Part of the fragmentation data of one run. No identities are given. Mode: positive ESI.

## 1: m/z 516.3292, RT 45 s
516.3333: 25;
337.2122: 21;
337.1043: 100;
102.1280: 4

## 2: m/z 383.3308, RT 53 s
383.3293: 100;
326.2682: 2;
326.2041: 3;
309.2258: 51;
304.2985: 22;
301.1414: 50;
300.1891: 2;
285.1671: 2;
175.1312: 5;
157.1015: 2

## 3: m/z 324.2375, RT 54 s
313.1705: 21;
289.2028: 14;
273.1668: 95;
251.1890: 13;
231.1651: 15;
205.0863: 42;
173.1168: 14;
149.0223: 100;
115.0740: 19;
87.0441: 12

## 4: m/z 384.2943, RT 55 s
384.2948: 27;
382.2516: 43;
367.2677: 100;
354.2467: 19;
337.2242: 41;
307.2098: 13;
273.1653: 27;
233.1740: 13;
175.1327: 21;
59.0523: 31

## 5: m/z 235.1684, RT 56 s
235.1712: 61;
230.2473: 100;
230.1225: 4;
212.2316: 4;
179.1072: 8;
170.1204: 8;
163.0784: 12;
134.0998: 7;
123.0391: 6;
57.0736: 11

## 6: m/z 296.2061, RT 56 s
279.1694: 17;
235.1681: 13;
230.2464: 15;
205.0872: 15;
149.0228: 100;
121.0282: 5;
59.0522: 5

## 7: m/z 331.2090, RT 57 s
331.2124: 30;
296.2158: 3;
279.1675: 25;
235.1747: 12;
230.2476: 13;
205.0867: 13;
179.1110: 3;
150.0233: 3;
149.0232: 100;
91.0548: 3

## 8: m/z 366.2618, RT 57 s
366.2602: 9;
360.2021: 3;
343.1539: 15;
331.2179: 3;
163.0747: 42;
88.1131: 100

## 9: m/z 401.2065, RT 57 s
401.2123: 34;
391.2847: 21;
366.2545: 20;
366.1412: 25;
365.1354: 87;
343.1537: 21;
167.0339: 14;
163.0779: 19;
149.0243: 77;
59.0631: 100

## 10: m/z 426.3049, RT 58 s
426.3063: 44;
409.2836: 42;
401.2040: 63;
391.2970: 22;
366.1404: 33;
365.1354: 100;
343.1539: 30;
163.0778: 13;
149.0236: 60;
101.0603: 33

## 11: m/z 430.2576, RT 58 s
430.2545: 25;
426.3077: 45;
426.2860: 27;
409.2877: 23;
409.2654: 33;
401.2111: 55;
366.1492: 27;
365.1362: 100;
149.0233: 26;
88.1127: 83

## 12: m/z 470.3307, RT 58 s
470.3322: 82;
440.3168: 73;
440.2849: 100;
430.2464: 30;
426.2972: 65;
409.2780: 65;
401.2145: 51;
366.1449: 39;
365.1351: 84;
203.1256: 32

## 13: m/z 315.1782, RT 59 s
315.1755: 100;
150.0282: 9;
91.0584: 3;
91.0525: 6;
88.1104: 4;
59.0645: 34

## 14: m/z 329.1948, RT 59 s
329.1924: 15;
318.3006: 100;
315.1755: 5;
300.2913: 3;
256.2629: 28

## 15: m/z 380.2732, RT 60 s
335.2243: 4;
335.1266: 100;
329.1927: 30;
329.1581: 4;
318.2969: 54;
256.2595: 12;
251.0458: 10;
195.1223: 7;
149.0222: 7;
102.1284: 52

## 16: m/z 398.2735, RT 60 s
398.2694: 21;
380.3023: 15;
380.2683: 32;
380.2241: 18;
338.9690: 11;
335.1247: 100;
329.1951: 22;
318.2984: 50;
251.0453: 14;
195.1191: 11

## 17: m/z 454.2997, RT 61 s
454.2982: 100;
419.3183: 17;
419.2607: 15;
419.2145: 10;
398.2812: 12;
335.1248: 30;
318.3015: 26;
217.1439: 9;
149.0224: 19;
101.0614: 13

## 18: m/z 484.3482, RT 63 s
484.3420: 76;
467.3216: 32;
362.3238: 100;
327.2474: 5;
300.2870: 18;
276.2785: 56;
274.2736: 82;
256.2655: 13;
217.1414: 9;
101.0610: 9

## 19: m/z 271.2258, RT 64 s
249.1982: 100;
166.1411: 82;
125.0626: 24;
59.0645: 49

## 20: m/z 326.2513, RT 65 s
326.2497: 7;
322.1848: 5;
309.2263: 58;
301.1411: 100;
271.1542: 9;
251.1773: 4;
193.1402: 4;
175.1304: 7;
117.0923: 6;
59.0509: 28

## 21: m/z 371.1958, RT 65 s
371.1942: 10;
352.3214: 9;
352.2743: 9;
352.2370: 25;
352.1916: 8;
326.2455: 9;
309.2272: 75;
301.1431: 100;
175.1310: 9;
59.0621: 82

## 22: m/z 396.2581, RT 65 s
396.2607: 48;
371.2052: 33;
352.2415: 30;
326.2527: 19;
326.1775: 8;
309.2331: 72;
301.1450: 100;
271.1488: 18;
101.0603: 24;
88.1156: 8

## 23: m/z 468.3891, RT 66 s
442.3393: 82;
442.2893: 14;
425.3087: 100;
410.2790: 54;
396.2560: 31;
309.2298: 23;
301.1385: 35;
233.1739: 19;
177.1293: 10;
175.1303: 29

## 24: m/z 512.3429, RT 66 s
512.3391: 68;
468.3552: 55;
442.3361: 90;
425.3172: 100;
410.3015: 30;
410.2680: 41;
396.2580: 38;
327.2057: 29;
309.2255: 43;
175.1295: 27

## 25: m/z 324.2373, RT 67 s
324.2370: 64;
307.2120: 42;
307.1740: 26;
289.2029: 48;
267.1721: 100;
211.1100: 43;
173.1153: 25;
115.0765: 54;
87.0447: 25;
59.0520: 33

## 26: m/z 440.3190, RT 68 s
423.2656: 27;
324.2247: 100;
307.2112: 43;
307.1752: 17;
289.2023: 37;
267.1719: 37;
231.1612: 22;
203.1257: 29;
173.1144: 20;
87.0455: 30

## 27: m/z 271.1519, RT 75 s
271.1512: 73;
235.2419: 4;
235.1686: 100;
235.0976: 5;
218.1095: 4;
217.1619: 4;
217.1024: 9;
179.1056: 16;
59.0619: 4

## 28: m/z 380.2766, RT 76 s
273.1681: 100;
271.1526: 19;
256.2661: 4;
255.1755: 15;
251.0472: 7;
235.1686: 10;
197.1306: 4;
195.1204: 6;
149.0234: 4;
102.1275: 41

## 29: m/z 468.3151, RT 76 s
468.3168: 84;
451.3631: 12;
380.2700: 21;
380.2317: 12;
283.1753: 35;
273.1670: 100;
271.1549: 23;
255.1751: 10;
251.0449: 15;
133.0853: 13

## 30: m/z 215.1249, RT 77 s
215.1241: 92;
173.9728: 9;
173.1282: 10;
172.9852: 22;
149.9732: 30;
149.0246: 100;
133.0980: 8;
131.9639: 20;
123.0802: 15;
113.9525: 16

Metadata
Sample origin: Mus musculus
Run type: standard
Method: QTOF positive mode
Material: lipid standards
Title: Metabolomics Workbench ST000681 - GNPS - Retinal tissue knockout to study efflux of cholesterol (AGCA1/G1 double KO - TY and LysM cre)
